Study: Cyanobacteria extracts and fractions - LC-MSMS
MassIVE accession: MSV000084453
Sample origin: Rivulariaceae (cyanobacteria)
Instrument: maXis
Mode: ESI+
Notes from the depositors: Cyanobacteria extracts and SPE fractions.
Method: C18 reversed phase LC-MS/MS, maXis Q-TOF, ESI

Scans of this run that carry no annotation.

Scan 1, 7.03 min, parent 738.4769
| mass | intensity |
| ---: | ---: |
| 89.027 | 20 |
| 133.059 | 31 |
| 144.051 | 20 |
| 166.065 | 14 |
| 177.089 | 8 |
| 299.051 | 13 |
| 313.263 | 9 |
| 333.184 | 8 |
| 359.018 | 8 |
| 380.311 | 8 |
| 685.524 | 35 |
| 694.453 | 16 |
| 701.490 | 10 |
| 735.526 | 373 |
| 736.000 | 8 |
| 736.527 | 176 |
| 738.477 | 999 |

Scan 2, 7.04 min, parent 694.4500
| mass | intensity |
| ---: | ---: |
| 89.026 | 6 |
| 133.059 | 10 |
| 144.050 | 6 |
| 166.067 | 7 |
| 177.089 | 8 |
| 691.499 | 51 |
| 691.972 | 5 |
| 692.500 | 24 |
| 694.450 | 999 |

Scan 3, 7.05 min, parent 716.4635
| mass | intensity |
| ---: | ---: |
| 124.051 | 6 |
| 133.058 | 13 |
| 140.081 | 6 |
| 144.050 | 10 |
| 177.090 | 15 |
| 188.082 | 10 |
| 221.117 | 7 |
| 289.151 | 7 |
| 377.200 | 7 |
| 672.433 | 8 |
| 672.936 | 11 |
| 683.432 | 5 |
| 713.424 | 6 |
| 713.521 | 11 |
| 714.434 | 7 |
| 714.494 | 12 |
| 714.538 | 12 |
| 716.463 | 999 |

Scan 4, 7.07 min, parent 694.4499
| mass | intensity |
| ---: | ---: |
| 133.058 | 30 |
| 177.091 | 16 |
| 339.183 | 36 |
| 379.311 | 31 |
| 389.227 | 17 |
| 395.276 | 38 |
| 401.294 | 18 |
| 413.290 | 79 |
| 414.291 | 15 |
| 431.297 | 27 |
| 650.420 | 25 |
| 665.300 | 16 |
| 691.307 | 20 |
| 691.498 | 102 |
| 692.305 | 17 |
| 692.423 | 29 |
| 692.501 | 48 |
| 694.450 | 999 |

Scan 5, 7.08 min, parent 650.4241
| mass | intensity |
| ---: | ---: |
| 503.241 | 17 |
| 521.252 | 47 |
| 522.258 | 17 |
| 523.267 | 27 |
| 537.248 | 19 |
| 538.255 | 159 |
| 539.261 | 88 |
| 549.248 | 59 |
| 565.244 | 109 |
| 566.249 | 71 |
| 567.258 | 45 |
| 593.238 | 23 |
| 609.308 | 38 |
| 611.250 | 206 |
| 612.254 | 53 |
| 635.287 | 28 |
| 647.471 | 27 |
| 650.422 | 999 |

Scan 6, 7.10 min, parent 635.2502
| mass | intensity |
| ---: | ---: |
| 487.209 | 70 |
| 497.195 | 295 |
| 498.201 | 376 |
| 499.208 | 308 |
| 500.216 | 314 |
| 501.224 | 208 |
| 502.232 | 200 |
| 503.239 | 142 |
| 504.247 | 142 |
| 546.224 | 999 |
| 547.227 | 344 |
| 548.240 | 825 |
| 549.243 | 330 |
| 550.250 | 100 |
| 595.328 | 47 |
| 632.144 | 53 |
| 633.235 | 524 |
| 635.249 | 487 |

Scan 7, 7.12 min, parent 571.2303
| mass | intensity |
| ---: | ---: |
| 133.059 | 12 |
| 159.093 | 10 |
| 177.091 | 12 |
| 483.177 | 31 |
| 484.179 | 12 |
| 498.200 | 209 |
| 499.202 | 73 |
| 500.206 | 16 |
| 509.230 | 38 |
| 510.231 | 21 |
| 512.215 | 11 |
| 553.219 | 57 |
| 554.225 | 21 |
| 555.224 | 9 |
| 556.209 | 30 |
| 568.424 | 15 |
| 569.379 | 24 |
| 571.230 | 999 |

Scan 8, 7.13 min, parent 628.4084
| mass | intensity |
| ---: | ---: |
| 89.026 | 8 |
| 133.059 | 14 |
| 166.065 | 11 |
| 177.089 | 8 |
| 546.224 | 12 |
| 559.131 | 63 |
| 560.131 | 27 |
| 561.129 | 21 |
| 562.129 | 8 |
| 581.117 | 5 |
| 585.270 | 5 |
| 625.041 | 5 |
| 625.405 | 14 |
| 628.409 | 999 |

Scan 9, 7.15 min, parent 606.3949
| mass | intensity |
| ---: | ---: |
| 89.026 | 6 |
| 133.058 | 10 |
| 166.065 | 6 |
| 177.089 | 8 |
| 221.125 | 5 |
| 529.349 | 19 |
| 530.351 | 6 |
| 533.249 | 7 |
| 536.247 | 9 |
| 550.256 | 154 |
| 551.260 | 41 |
| 559.121 | 7 |
| 560.114 | 6 |
| 603.393 | 8 |
| 603.439 | 11 |
| 603.886 | 7 |
| 606.395 | 999 |

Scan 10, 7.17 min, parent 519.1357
| mass | intensity |
| ---: | ---: |
| 73.011 | 64 |
| 147.040 | 154 |
| 149.020 | 332 |
| 167.032 | 287 |
| 221.066 | 56 |
| 225.025 | 128 |
| 239.078 | 96 |
| 281.038 | 420 |
| 282.038 | 103 |
| 283.022 | 86 |
| 299.049 | 999 |
| 300.050 | 269 |
| 301.048 | 135 |
| 326.955 | 110 |
| 344.967 | 269 |
| 345.967 | 81 |
| 359.020 | 99 |
| 415.030 | 98 |

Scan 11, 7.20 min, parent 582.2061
| mass | intensity |
| ---: | ---: |
| 109.071 | 281 |
| 185.111 | 125 |
| 251.164 | 125 |
| 299.049 | 167 |
| 355.060 | 180 |
| 449.228 | 138 |
| 476.217 | 195 |
| 477.225 | 126 |
| 503.243 | 126 |
| 521.253 | 248 |
| 522.260 | 128 |
| 537.282 | 160 |
| 549.249 | 999 |
| 550.255 | 670 |
| 551.257 | 243 |
| 553.280 | 301 |
| 579.293 | 502 |
| 580.296 | 290 |

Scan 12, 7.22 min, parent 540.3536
| mass | intensity |
| ---: | ---: |
| 223.045 | 98 |
| 224.046 | 32 |
| 225.026 | 42 |
| 266.985 | 35 |
| 284.996 | 86 |
| 285.997 | 33 |
| 299.049 | 66 |
| 300.050 | 26 |
| 355.061 | 220 |
| 356.061 | 110 |
| 357.059 | 73 |
| 371.093 | 47 |
| 372.094 | 28 |
| 509.279 | 51 |
| 536.272 | 33 |
| 537.275 | 999 |
| 538.277 | 246 |
| 540.354 | 88 |

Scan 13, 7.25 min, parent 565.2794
| mass | intensity |
| ---: | ---: |
| 121.073 | 66 |
| 135.090 | 82 |
| 149.107 | 56 |
| 247.227 | 108 |
| 265.237 | 199 |
| 447.211 | 70 |
| 449.228 | 78 |
| 460.223 | 60 |
| 461.229 | 90 |
| 477.225 | 48 |
| 533.253 | 724 |
| 534.256 | 290 |
| 535.261 | 53 |
| 537.284 | 103 |
| 562.128 | 85 |
| 563.127 | 70 |
| 563.265 | 80 |
| 565.279 | 999 |

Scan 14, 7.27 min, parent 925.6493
| mass | intensity |
| ---: | ---: |
| 925.649 | 999 |

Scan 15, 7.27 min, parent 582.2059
| mass | intensity |
| ---: | ---: |
| 105.039 | 572 |
| 109.072 | 999 |
| 119.057 | 662 |
| 145.075 | 421 |
| 157.076 | 389 |
| 159.093 | 400 |
| 171.095 | 417 |
| 173.111 | 519 |
| 223.049 | 398 |
| 299.047 | 543 |
| 355.059 | 457 |
| 356.063 | 427 |
| 547.231 | 433 |
| 548.231 | 393 |
| 549.244 | 433 |
| 579.261 | 973 |
| 580.242 | 559 |
| 580.388 | 381 |

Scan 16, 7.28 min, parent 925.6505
| mass | intensity |
| ---: | ---: |
| 925.650 | 999 |

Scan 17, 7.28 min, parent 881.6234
| mass | intensity |
| ---: | ---: |
| 881.623 | 999 |

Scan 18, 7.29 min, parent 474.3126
| mass | intensity |
| ---: | ---: |
| 86.026 | 10 |
| 105.041 | 10 |
| 131.058 | 9 |
| 133.059 | 23 |
| 156.009 | 20 |
| 172.094 | 8 |
| 175.087 | 8 |
| 177.088 | 9 |
| 191.160 | 14 |
| 221.124 | 9 |
| 267.076 | 11 |
| 380.718 | 8 |
| 426.364 | 25 |
| 430.331 | 8 |
| 471.306 | 28 |
| 472.318 | 14 |
| 472.348 | 22 |
| 474.312 | 999 |

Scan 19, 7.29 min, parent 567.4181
| mass | intensity |
| ---: | ---: |
| 95.053 | 132 |
| 107.055 | 159 |
| 119.057 | 389 |
| 133.074 | 324 |
| 135.088 | 125 |
| 143.059 | 156 |
| 145.076 | 398 |
| 157.077 | 244 |
| 159.092 | 280 |
| 173.111 | 159 |
| 175.126 | 146 |
| 185.111 | 148 |
| 195.097 | 130 |
| 197.111 | 183 |
| 209.113 | 160 |
| 211.129 | 156 |
| 533.252 | 464 |
| 565.280 | 999 |

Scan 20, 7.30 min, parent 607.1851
| mass | intensity |
| ---: | ---: |
| 436.114 | 80 |
| 463.139 | 176 |
| 464.146 | 75 |
| 465.152 | 160 |
| 466.147 | 65 |
| 491.131 | 132 |
| 531.130 | 58 |
| 547.160 | 84 |
| 549.161 | 64 |
| 550.149 | 93 |
| 551.192 | 182 |
| 552.196 | 72 |
| 553.189 | 64 |
| 578.180 | 82 |
| 579.189 | 416 |
| 580.190 | 183 |
| 581.185 | 157 |
| 607.185 | 999 |

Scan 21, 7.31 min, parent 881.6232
| mass | intensity |
| ---: | ---: |
| 881.622 | 999 |

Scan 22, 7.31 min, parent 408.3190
| mass | intensity |
| ---: | ---: |
| 81.036 | 46 |
| 91.022 | 82 |
| 93.036 | 53 |
| 95.053 | 77 |
| 105.039 | 999 |
| 106.043 | 110 |
| 119.057 | 86 |
| 121.073 | 49 |
| 122.068 | 151 |
| 131.059 | 49 |
| 133.074 | 62 |
| 135.089 | 51 |
| 145.075 | 60 |
| 147.091 | 53 |
| 148.052 | 76 |
| 190.102 | 43 |
| 203.159 | 43 |
| 204.119 | 40 |

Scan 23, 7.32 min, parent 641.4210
| mass | intensity |
| ---: | ---: |
| 109.071 | 703 |
| 119.057 | 216 |
| 135.053 | 208 |
| 145.076 | 191 |
| 147.055 | 321 |
| 149.070 | 715 |
| 159.056 | 238 |
| 173.111 | 206 |
| 179.083 | 215 |
| 197.112 | 205 |
| 199.128 | 212 |
| 215.124 | 494 |
| 551.260 | 489 |
| 552.263 | 315 |
| 596.257 | 982 |
| 597.261 | 276 |
| 638.306 | 999 |
| 639.307 | 374 |

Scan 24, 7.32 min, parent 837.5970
| mass | intensity |
| ---: | ---: |
| 430.302 | 5 |
| 837.596 | 999 |

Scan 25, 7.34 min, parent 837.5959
| mass | intensity |
| ---: | ---: |
| 415.179 | 8 |
| 835.583 | 7 |
| 837.596 | 999 |

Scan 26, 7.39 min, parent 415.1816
| mass | intensity |
| ---: | ---: |
| 93.039 | 22 |
| 107.055 | 38 |
| 116.023 | 838 |
| 117.026 | 71 |
| 119.055 | 26 |
| 131.059 | 27 |
| 145.039 | 21 |
| 172.092 | 999 |
| 173.094 | 41 |
| 174.090 | 36 |
| 204.072 | 21 |
| 210.078 | 34 |
| 243.056 | 37 |
| 300.128 | 43 |
| 395.352 | 31 |
| 413.298 | 88 |
| 415.180 | 180 |

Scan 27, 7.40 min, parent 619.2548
| mass | intensity |
| ---: | ---: |
| 97.069 | 41 |
| 109.071 | 28 |
| 111.087 | 39 |
| 389.406 | 35 |
| 393.964 | 32 |
| 407.418 | 86 |
| 408.422 | 26 |
| 455.983 | 28 |
| 475.988 | 30 |
| 477.985 | 68 |
| 498.201 | 27 |
| 540.004 | 177 |
| 557.217 | 40 |
| 558.015 | 51 |
| 558.224 | 39 |
| 559.234 | 35 |
| 617.240 | 999 |
| 619.254 | 648 |

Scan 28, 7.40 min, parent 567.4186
| mass | intensity |
| ---: | ---: |
| 107.055 | 226 |
| 119.056 | 466 |
| 131.058 | 200 |
| 133.074 | 427 |
| 143.060 | 213 |
| 145.075 | 691 |
| 147.091 | 237 |
| 157.076 | 477 |
| 159.093 | 452 |
| 171.094 | 320 |
| 173.111 | 196 |
| 175.126 | 275 |
| 183.095 | 233 |
| 185.112 | 205 |
| 197.111 | 284 |
| 209.114 | 277 |
| 550.257 | 379 |
| 565.280 | 999 |

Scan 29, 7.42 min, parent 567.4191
| mass | intensity |
| ---: | ---: |
| 105.039 | 51 |
| 119.057 | 66 |
| 145.077 | 135 |
| 157.076 | 80 |
| 159.095 | 72 |
| 175.125 | 68 |
| 211.131 | 58 |
| 223.046 | 126 |
| 225.025 | 136 |
| 237.064 | 188 |
| 284.995 | 85 |
| 299.049 | 132 |
| 355.060 | 97 |
| 369.078 | 131 |
| 500.124 | 55 |
| 547.272 | 89 |
| 550.257 | 111 |
| 565.280 | 999 |

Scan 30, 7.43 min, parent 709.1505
| mass | intensity |
| ---: | ---: |
| 111.087 | 31 |
| 137.068 | 30 |
| 143.115 | 74 |
| 356.057 | 34 |
| 621.500 | 36 |
| 622.491 | 24 |
| 641.497 | 414 |
| 642.501 | 166 |
| 643.504 | 50 |
| 651.398 | 24 |
| 663.480 | 41 |
| 664.480 | 31 |
| 705.513 | 90 |
| 706.522 | 88 |
| 707.171 | 77 |
| 707.437 | 31 |
| 707.484 | 47 |
| 709.150 | 999 |

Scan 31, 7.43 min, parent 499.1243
| mass | intensity |
| ---: | ---: |
| 73.009 | 20 |
| 223.047 | 15 |
| 225.030 | 48 |
| 227.023 | 28 |
| 237.062 | 58 |
| 238.064 | 44 |
| 239.058 | 58 |
| 240.061 | 21 |
| 281.040 | 14 |
| 301.046 | 30 |
| 342.002 | 14 |
| 343.007 | 35 |
| 344.005 | 17 |
| 361.014 | 48 |
| 362.015 | 16 |
| 497.271 | 15 |
| 497.350 | 43 |
| 499.123 | 999 |

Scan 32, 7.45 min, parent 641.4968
| mass | intensity |
| ---: | ---: |
| 283.248 | 15 |
| 545.401 | 101 |
| 546.401 | 35 |
| 552.270 | 24 |
| 553.276 | 37 |
| 554.279 | 16 |
| 563.305 | 16 |
| 579.255 | 16 |
| 585.242 | 20 |
| 595.327 | 79 |
| 596.332 | 39 |
| 613.251 | 19 |
| 621.321 | 18 |
| 638.267 | 22 |
| 638.424 | 304 |
| 639.317 | 85 |
| 639.429 | 183 |
| 641.498 | 999 |

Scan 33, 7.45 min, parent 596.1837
| mass | intensity |
| ---: | ---: |
| 466.118 | 27 |
| 467.123 | 33 |
| 494.150 | 129 |
| 495.152 | 61 |
| 496.158 | 75 |
| 497.160 | 24 |
| 522.144 | 27 |
| 535.339 | 46 |
| 550.177 | 90 |
| 551.180 | 45 |
| 552.176 | 45 |
| 553.182 | 21 |
| 567.144 | 69 |
| 568.189 | 162 |
| 569.142 | 29 |
| 569.192 | 63 |
| 570.187 | 103 |
| 596.183 | 999 |

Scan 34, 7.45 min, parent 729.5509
| mass | intensity |
| ---: | ---: |
| 726.485 | 7 |
| 729.551 | 999 |

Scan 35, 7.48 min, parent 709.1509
| mass | intensity |
| ---: | ---: |
| 85.030 | 8 |
| 111.051 | 7 |
| 137.069 | 7 |
| 143.117 | 22 |
| 223.048 | 7 |
| 299.051 | 13 |
| 300.050 | 6 |
| 355.060 | 20 |
| 356.063 | 19 |
| 357.061 | 12 |
| 359.024 | 6 |
| 373.067 | 6 |
| 641.493 | 8 |
| 691.135 | 13 |
| 706.507 | 6 |
| 707.169 | 17 |
| 707.495 | 9 |
| 709.150 | 999 |

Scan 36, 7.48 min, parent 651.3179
| mass | intensity |
| ---: | ---: |
| 471.214 | 91 |
| 472.222 | 81 |
| 531.240 | 197 |
| 532.239 | 106 |
| 549.247 | 88 |
| 550.255 | 251 |
| 551.258 | 96 |
| 558.226 | 215 |
| 559.231 | 206 |
| 560.237 | 138 |
| 561.240 | 84 |
| 565.274 | 103 |
| 591.260 | 226 |
| 619.286 | 80 |
| 649.147 | 136 |
| 649.270 | 494 |
| 649.431 | 999 |
| 651.314 | 536 |

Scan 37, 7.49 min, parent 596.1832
| mass | intensity |
| ---: | ---: |
| 119.057 | 34 |
| 133.073 | 38 |
| 142.912 | 75 |
| 299.055 | 52 |
| 494.150 | 68 |
| 496.154 | 39 |
| 501.368 | 221 |
| 502.378 | 75 |
| 535.337 | 253 |
| 536.344 | 116 |
| 537.339 | 28 |
| 550.177 | 38 |
| 552.171 | 28 |
| 567.144 | 69 |
| 568.186 | 90 |
| 593.279 | 46 |
| 594.397 | 999 |
| 596.181 | 514 |

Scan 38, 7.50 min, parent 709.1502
| mass | intensity |
| ---: | ---: |
| 223.044 | 12 |
| 284.998 | 10 |
| 299.048 | 13 |
| 300.051 | 7 |
| 355.061 | 15 |
| 356.060 | 13 |
| 357.057 | 22 |
| 358.057 | 12 |
| 361.016 | 13 |
| 429.086 | 9 |
| 536.462 | 10 |
| 691.136 | 15 |
| 692.141 | 10 |
| 693.140 | 8 |
| 707.172 | 19 |
| 707.487 | 10 |
| 707.520 | 10 |
| 709.151 | 999 |

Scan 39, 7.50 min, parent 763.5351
| mass | intensity |
| ---: | ---: |
| 146.019 | 295 |
| 164.032 | 811 |
| 182.023 | 182 |
| 228.032 | 315 |
| 246.044 | 212 |
| 265.201 | 320 |
| 272.244 | 806 |
| 275.187 | 180 |
| 392.234 | 206 |
| 438.243 | 539 |
| 455.270 | 245 |
| 456.255 | 320 |
| 473.281 | 215 |
| 582.471 | 169 |
| 727.512 | 299 |
| 745.523 | 999 |
| 746.527 | 519 |
| 763.537 | 456 |

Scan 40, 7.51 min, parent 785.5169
| mass | intensity |
| ---: | ---: |
| 203.034 | 10 |
| 594.474 | 29 |
| 595.473 | 18 |
| 597.418 | 7 |
| 622.470 | 14 |
| 640.477 | 112 |
| 641.479 | 25 |
| 642.473 | 9 |
| 697.505 | 13 |
| 723.515 | 15 |
| 724.521 | 10 |
| 767.504 | 15 |
| 782.184 | 14 |
| 782.528 | 12 |
| 782.614 | 10 |
| 783.185 | 8 |
| 783.530 | 11 |
| 785.518 | 999 |

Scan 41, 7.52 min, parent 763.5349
| mass | intensity |
| ---: | ---: |
| 100.008 | 258 |
| 146.019 | 289 |
| 164.031 | 812 |
| 182.024 | 274 |
| 228.032 | 371 |
| 246.044 | 245 |
| 265.201 | 366 |
| 272.244 | 718 |
| 275.187 | 310 |
| 392.235 | 227 |
| 438.244 | 528 |
| 455.271 | 256 |
| 456.258 | 245 |
| 473.282 | 227 |
| 727.514 | 297 |
| 745.524 | 999 |
| 746.525 | 499 |
| 763.533 | 420 |

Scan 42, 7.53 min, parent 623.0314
| mass | intensity |
| ---: | ---: |
| 289.933 | 39 |
| 329.947 | 40 |
| 331.942 | 96 |
| 351.950 | 66 |
| 373.955 | 41 |
| 393.962 | 187 |
| 413.970 | 110 |
| 415.965 | 120 |
| 455.982 | 144 |
| 457.980 | 58 |
| 475.987 | 152 |
| 477.985 | 324 |
| 478.981 | 47 |
| 540.004 | 839 |
| 541.007 | 93 |
| 545.254 | 53 |
| 558.015 | 272 |
| 623.032 | 999 |

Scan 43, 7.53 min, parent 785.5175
| mass | intensity |
| ---: | ---: |
| 145.075 | 18 |
| 203.030 | 23 |
| 305.238 | 16 |
| 313.263 | 21 |
| 535.335 | 18 |
| 594.474 | 44 |
| 622.468 | 27 |
| 640.478 | 95 |
| 641.481 | 33 |
| 723.511 | 26 |
| 767.515 | 41 |
| 782.185 | 19 |
| 782.530 | 39 |
| 782.623 | 35 |
| 783.184 | 41 |
| 783.526 | 31 |
| 783.553 | 31 |
| 785.518 | 999 |

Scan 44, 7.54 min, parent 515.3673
| mass | intensity |
| ---: | ---: |
| 90.943 | 31 |
| 95.052 | 47 |
| 105.039 | 69 |
| 107.055 | 64 |
| 121.071 | 35 |
| 151.122 | 34 |
| 166.063 | 38 |
| 184.868 | 31 |
| 256.247 | 50 |
| 283.247 | 41 |
| 299.046 | 115 |
| 354.237 | 36 |
| 473.335 | 51 |
| 481.227 | 37 |
| 512.489 | 61 |
| 513.344 | 75 |
| 513.500 | 80 |
| 515.367 | 999 |

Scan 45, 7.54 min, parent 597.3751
| mass | intensity |
| ---: | ---: |
| 145.077 | 30 |
| 166.067 | 52 |
| 188.082 | 30 |
| 299.046 | 47 |
| 355.067 | 35 |
| 534.255 | 44 |
| 535.341 | 43 |
| 536.340 | 46 |
| 558.419 | 33 |
| 568.180 | 56 |
| 577.426 | 31 |
| 594.317 | 261 |
| 594.402 | 145 |
| 594.472 | 33 |
| 595.325 | 137 |
| 595.391 | 88 |
| 595.443 | 45 |
| 597.375 | 999 |

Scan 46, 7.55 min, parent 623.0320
| mass | intensity |
| ---: | ---: |
| 269.924 | 41 |
| 289.931 | 67 |
| 331.943 | 112 |
| 351.950 | 81 |
| 353.946 | 48 |
| 373.956 | 38 |
| 393.962 | 188 |
| 395.960 | 38 |
| 413.971 | 146 |
| 415.965 | 118 |
| 455.983 | 181 |
| 457.977 | 54 |
| 475.991 | 219 |
| 477.985 | 352 |
| 540.003 | 881 |
| 541.005 | 98 |
| 558.014 | 304 |
| 623.031 | 999 |

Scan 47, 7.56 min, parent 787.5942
| mass | intensity |
| ---: | ---: |
| 785.427 | 5 |
| 785.516 | 26 |
| 787.594 | 999 |

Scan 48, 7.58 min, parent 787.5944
| mass | intensity |
| ---: | ---: |
| 785.450 | 10 |
| 785.517 | 16 |
| 787.595 | 999 |

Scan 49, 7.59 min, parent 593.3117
| mass | intensity |
| ---: | ---: |
| 435.213 | 24 |
| 447.212 | 22 |
| 449.228 | 19 |
| 450.234 | 21 |
| 460.226 | 19 |
| 461.230 | 33 |
| 463.208 | 36 |
| 477.227 | 30 |
| 478.232 | 31 |
| 521.216 | 28 |
| 533.253 | 456 |
| 534.256 | 182 |
| 535.259 | 36 |
| 548.241 | 33 |
| 550.255 | 292 |
| 551.261 | 176 |
| 552.263 | 45 |
| 593.312 | 999 |

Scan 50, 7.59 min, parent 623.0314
| mass | intensity |
| ---: | ---: |
| 289.931 | 52 |
| 331.943 | 96 |
| 351.951 | 60 |
| 393.964 | 139 |
| 395.960 | 39 |
| 413.970 | 101 |
| 415.966 | 114 |
| 455.979 | 111 |
| 457.980 | 48 |
| 475.989 | 139 |
| 477.986 | 294 |
| 540.004 | 810 |
| 541.005 | 69 |
| 558.015 | 271 |
| 559.018 | 39 |
| 623.032 | 999 |

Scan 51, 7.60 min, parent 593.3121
| mass | intensity |
| ---: | ---: |
| 142.914 | 40 |
| 164.896 | 46 |
| 435.211 | 38 |
| 447.211 | 40 |
| 450.234 | 36 |
| 461.230 | 60 |
| 463.211 | 46 |
| 477.227 | 67 |
| 478.228 | 58 |
| 521.218 | 55 |
| 533.253 | 583 |
| 534.258 | 219 |
| 535.238 | 40 |
| 548.242 | 41 |
| 550.256 | 404 |
| 551.260 | 271 |
| 552.265 | 84 |
| 593.311 | 999 |

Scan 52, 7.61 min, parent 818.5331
| mass | intensity |
| ---: | ---: |
| 89.025 | 17 |
| 133.057 | 34 |
| 149.020 | 14 |
| 166.066 | 19 |
| 259.186 | 13 |
| 284.996 | 17 |
| 299.049 | 12 |
| 313.264 | 44 |
| 355.059 | 48 |
| 356.061 | 16 |
| 357.065 | 16 |
| 373.068 | 14 |
| 415.028 | 24 |
| 589.486 | 14 |
| 815.533 | 22 |
| 816.060 | 14 |
| 816.525 | 15 |
| 818.532 | 999 |

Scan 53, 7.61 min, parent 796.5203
| mass | intensity |
| ---: | ---: |
| 89.026 | 25 |
| 133.059 | 15 |
| 144.049 | 20 |
| 166.064 | 20 |
| 177.090 | 11 |
| 188.082 | 8 |
| 221.119 | 6 |
| 585.402 | 6 |
| 586.430 | 8 |
| 785.515 | 6 |
| 793.294 | 5 |
| 793.522 | 15 |
| 794.044 | 13 |
| 794.555 | 21 |
| 794.625 | 10 |
| 796.519 | 999 |

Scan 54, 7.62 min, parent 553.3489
| mass | intensity |
| ---: | ---: |
| 142.912 | 276 |
| 223.045 | 615 |
| 224.047 | 163 |
| 225.024 | 179 |
| 284.995 | 189 |
| 299.049 | 310 |
| 300.056 | 88 |
| 355.061 | 859 |
| 356.060 | 291 |
| 357.056 | 234 |
| 371.094 | 289 |
| 372.089 | 93 |
| 550.380 | 117 |
| 550.432 | 165 |
| 550.630 | 131 |
| 551.264 | 336 |
| 551.409 | 101 |
| 553.347 | 999 |

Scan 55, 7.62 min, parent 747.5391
| mass | intensity |
| ---: | ---: |
| 266.232 | 165 |
| 272.241 | 162 |
| 276.219 | 487 |
| 277.221 | 135 |
| 421.263 | 115 |
| 422.248 | 257 |
| 439.275 | 124 |
| 440.259 | 273 |
| 457.284 | 121 |
| 575.498 | 175 |
| 711.516 | 320 |
| 729.528 | 295 |
| 730.533 | 186 |
| 744.494 | 988 |
| 745.000 | 999 |
| 745.499 | 701 |
| 745.999 | 207 |
| 747.535 | 222 |

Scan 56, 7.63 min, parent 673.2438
| mass | intensity |
| ---: | ---: |
| 458.203 | 119 |
| 513.205 | 103 |
| 514.209 | 85 |
| 545.214 | 115 |
| 550.255 | 84 |
| 571.208 | 163 |
| 577.242 | 178 |
| 578.245 | 96 |
| 581.193 | 129 |
| 586.233 | 999 |
| 587.236 | 347 |
| 588.231 | 298 |
| 589.231 | 99 |
| 613.221 | 149 |
| 637.268 | 184 |
| 641.216 | 194 |
| 642.218 | 85 |
| 673.243 | 748 |

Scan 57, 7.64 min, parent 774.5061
| mass | intensity |
| ---: | ---: |
| 89.026 | 13 |
| 133.060 | 17 |
| 144.051 | 24 |
| 164.898 | 7 |
| 166.066 | 26 |
| 177.091 | 14 |
| 188.081 | 13 |
| 210.097 | 8 |
| 232.113 | 7 |
| 265.147 | 7 |
| 380.306 | 8 |
| 758.740 | 6 |
| 759.542 | 6 |
| 771.571 | 8 |
| 772.027 | 11 |
| 772.436 | 6 |
| 772.528 | 18 |
| 774.506 | 999 |

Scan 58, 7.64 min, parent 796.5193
| mass | intensity |
| ---: | ---: |
| 71.047 | 20 |
| 133.058 | 37 |
| 142.914 | 31 |
| 164.898 | 37 |
| 177.091 | 20 |
| 232.891 | 21 |
| 374.216 | 19 |
| 614.316 | 19 |
| 655.500 | 19 |
| 714.507 | 21 |
| 752.564 | 19 |
| 752.990 | 22 |
| 793.510 | 53 |
| 793.559 | 52 |
| 794.029 | 26 |
| 794.460 | 22 |
| 794.544 | 64 |
| 796.521 | 999 |

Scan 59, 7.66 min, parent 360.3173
| mass | intensity |
| ---: | ---: |
| 103.022 | 27 |
| 105.039 | 999 |
| 106.041 | 63 |
| 122.068 | 141 |
| 256.248 | 47 |
| 360.316 | 246 |

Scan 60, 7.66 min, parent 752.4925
| mass | intensity |
| ---: | ---: |
| 89.026 | 6 |
| 133.058 | 17 |
| 144.049 | 16 |
| 164.896 | 10 |
| 166.065 | 8 |
| 177.090 | 19 |
| 188.082 | 13 |
| 210.097 | 8 |
| 221.124 | 6 |
| 232.114 | 6 |
| 270.085 | 6 |
| 289.146 | 6 |
| 749.497 | 6 |
| 749.554 | 5 |
| 750.016 | 14 |
| 750.512 | 11 |
| 750.547 | 10 |
| 752.493 | 999 |

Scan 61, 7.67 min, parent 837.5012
| mass | intensity |
| ---: | ---: |
| 277.168 | 8 |
| 313.259 | 7 |
| 349.189 | 70 |
| 350.192 | 12 |
| 405.218 | 12 |
| 511.286 | 25 |
| 581.258 | 27 |
| 582.259 | 8 |
| 661.467 | 53 |
| 662.472 | 19 |
| 704.478 | 6 |
| 752.489 | 16 |
| 752.997 | 11 |
| 753.490 | 6 |
| 805.477 | 11 |
| 806.480 | 8 |
| 835.579 | 6 |
| 837.501 | 999 |

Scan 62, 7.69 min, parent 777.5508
| mass | intensity |
| ---: | ---: |
| 146.019 | 256 |
| 164.031 | 717 |
| 228.032 | 187 |
| 246.044 | 188 |
| 265.202 | 300 |
| 275.187 | 287 |
| 282.230 | 169 |
| 286.261 | 699 |
| 392.234 | 206 |
| 438.242 | 468 |
| 439.245 | 171 |
| 455.271 | 274 |
| 456.260 | 217 |
| 473.281 | 199 |
| 741.529 | 281 |
| 759.540 | 999 |
| 760.542 | 522 |
| 777.551 | 471 |

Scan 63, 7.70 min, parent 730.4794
| mass | intensity |
| ---: | ---: |
| 133.058 | 23 |
| 142.914 | 20 |
| 144.050 | 14 |
| 149.021 | 10 |
| 164.897 | 30 |
| 232.110 | 10 |
| 232.891 | 17 |
| 249.204 | 9 |
| 534.966 | 13 |
| 623.051 | 13 |
| 677.511 | 12 |
| 713.489 | 10 |
| 727.463 | 20 |
| 727.519 | 23 |
| 728.002 | 21 |
| 728.424 | 10 |
| 728.504 | 16 |
| 730.480 | 999 |

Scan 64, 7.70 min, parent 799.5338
| mass | intensity |
| ---: | ---: |
| 608.492 | 28 |
| 609.487 | 16 |
| 624.507 | 17 |
| 636.480 | 13 |
| 637.493 | 8 |
| 654.491 | 73 |
| 655.496 | 23 |
| 711.517 | 19 |
| 712.510 | 9 |
| 737.516 | 14 |
| 781.524 | 20 |
| 782.520 | 13 |
| 796.523 | 31 |
| 796.607 | 7 |
| 797.017 | 14 |
| 797.198 | 12 |
| 797.538 | 23 |
| 799.534 | 999 |

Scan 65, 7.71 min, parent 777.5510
| mass | intensity |
| ---: | ---: |
| 100.009 | 210 |
| 146.018 | 236 |
| 164.031 | 713 |
| 228.034 | 278 |
| 265.201 | 349 |
| 282.266 | 277 |
| 286.261 | 727 |
| 438.243 | 582 |
| 455.272 | 239 |
| 456.258 | 290 |
| 566.514 | 193 |
| 584.523 | 601 |
| 602.536 | 348 |
| 741.533 | 274 |
| 759.537 | 999 |
| 760.544 | 538 |
| 774.508 | 199 |
| 777.552 | 527 |

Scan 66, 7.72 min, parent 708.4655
| mass | intensity |
| ---: | ---: |
| 89.025 | 21 |
| 133.058 | 9 |
| 142.912 | 17 |
| 148.001 | 43 |
| 164.897 | 38 |
| 166.063 | 15 |
| 188.083 | 10 |
| 226.940 | 10 |
| 264.836 | 13 |
| 304.823 | 9 |
| 465.265 | 10 |
| 510.482 | 9 |
| 511.495 | 11 |
| 673.166 | 14 |
| 705.207 | 12 |
| 705.498 | 26 |
| 706.506 | 33 |
| 708.465 | 999 |

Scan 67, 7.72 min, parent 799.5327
| mass | intensity |
| ---: | ---: |
| 123.050 | 23 |
| 164.900 | 24 |
| 184.050 | 21 |
| 227.099 | 19 |
| 608.487 | 24 |
| 624.518 | 64 |
| 625.511 | 31 |
| 654.497 | 101 |
| 655.504 | 44 |
| 737.544 | 20 |
| 781.524 | 41 |
| 796.487 | 28 |
| 796.532 | 44 |
| 797.017 | 49 |
| 797.176 | 56 |
| 797.530 | 69 |
| 797.642 | 21 |
| 799.533 | 999 |

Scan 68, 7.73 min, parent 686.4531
| mass | intensity |
| ---: | ---: |
| 83.050 | 8 |
| 144.051 | 13 |
| 166.068 | 8 |
| 177.093 | 8 |
| 355.056 | 10 |
| 461.464 | 9 |
| 496.472 | 9 |
| 549.352 | 16 |
| 596.326 | 21 |
| 683.231 | 14 |
| 683.327 | 17 |
| 683.419 | 13 |
| 683.529 | 11 |
| 684.240 | 12 |
| 684.349 | 12 |
| 684.405 | 8 |
| 684.451 | 13 |
| 686.452 | 999 |

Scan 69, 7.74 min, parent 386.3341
| mass | intensity |
| ---: | ---: |
| 83.051 | 22 |
| 95.053 | 30 |
| 97.068 | 20 |
| 103.023 | 51 |
| 105.039 | 999 |
| 106.043 | 85 |
| 121.073 | 23 |
| 122.068 | 196 |
| 123.071 | 21 |
| 148.050 | 53 |
| 204.118 | 33 |
| 218.135 | 25 |
| 386.334 | 413 |

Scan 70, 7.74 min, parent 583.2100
| mass | intensity |
| ---: | ---: |
| 164.898 | 106 |
| 495.159 | 55 |
| 501.225 | 64 |
| 503.246 | 54 |
| 510.178 | 202 |
| 511.215 | 62 |
| 522.182 | 53 |
| 537.203 | 407 |
| 538.207 | 151 |
| 539.200 | 210 |
| 539.261 | 132 |
| 540.203 | 55 |
| 555.214 | 638 |
| 556.217 | 185 |
| 557.212 | 271 |
| 558.216 | 45 |
| 581.311 | 274 |
| 583.209 | 999 |

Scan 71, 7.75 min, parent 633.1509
| mass | intensity |
| ---: | ---: |
| 223.046 | 33 |
| 224.047 | 12 |
| 225.040 | 21 |
| 284.996 | 15 |
| 285.997 | 11 |
| 286.993 | 16 |
| 299.050 | 22 |
| 300.051 | 16 |
| 301.047 | 24 |
| 355.060 | 35 |
| 356.061 | 42 |
| 357.058 | 82 |
| 358.059 | 23 |
| 359.017 | 12 |
| 361.017 | 17 |
| 373.090 | 23 |
| 431.083 | 10 |
| 633.150 | 999 |

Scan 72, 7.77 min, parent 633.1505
| mass | intensity |
| ---: | ---: |
| 223.045 | 32 |
| 224.047 | 15 |
| 225.040 | 24 |
| 281.037 | 11 |
| 284.996 | 19 |
| 285.997 | 12 |
| 286.994 | 23 |
| 299.049 | 24 |
| 300.050 | 15 |
| 301.047 | 23 |
| 343.005 | 9 |
| 355.060 | 38 |
| 356.061 | 37 |
| 357.058 | 77 |
| 358.059 | 22 |
| 361.018 | 15 |
| 373.090 | 13 |
| 633.150 | 999 |

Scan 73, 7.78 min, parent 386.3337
| mass | intensity |
| ---: | ---: |
| 103.023 | 28 |
| 105.039 | 999 |
| 106.042 | 75 |
| 122.068 | 208 |
| 148.051 | 36 |
| 149.020 | 57 |
| 167.033 | 56 |
| 204.117 | 31 |
| 207.013 | 135 |
| 218.136 | 22 |
| 223.045 | 219 |
| 225.025 | 547 |
| 226.026 | 36 |
| 227.006 | 27 |
| 281.040 | 75 |
| 283.016 | 29 |
| 299.049 | 170 |
| 386.334 | 259 |

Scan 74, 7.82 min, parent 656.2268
| mass | intensity |
| ---: | ---: |
| 223.045 | 303 |
| 224.045 | 87 |
| 225.027 | 144 |
| 239.077 | 89 |
| 266.984 | 107 |
| 284.995 | 285 |
| 285.996 | 105 |
| 297.070 | 81 |
| 299.049 | 225 |
| 300.049 | 83 |
| 355.061 | 999 |
| 356.061 | 327 |
| 357.058 | 161 |
| 359.020 | 158 |
| 371.093 | 248 |
| 429.082 | 97 |
| 567.286 | 118 |
| 653.326 | 107 |
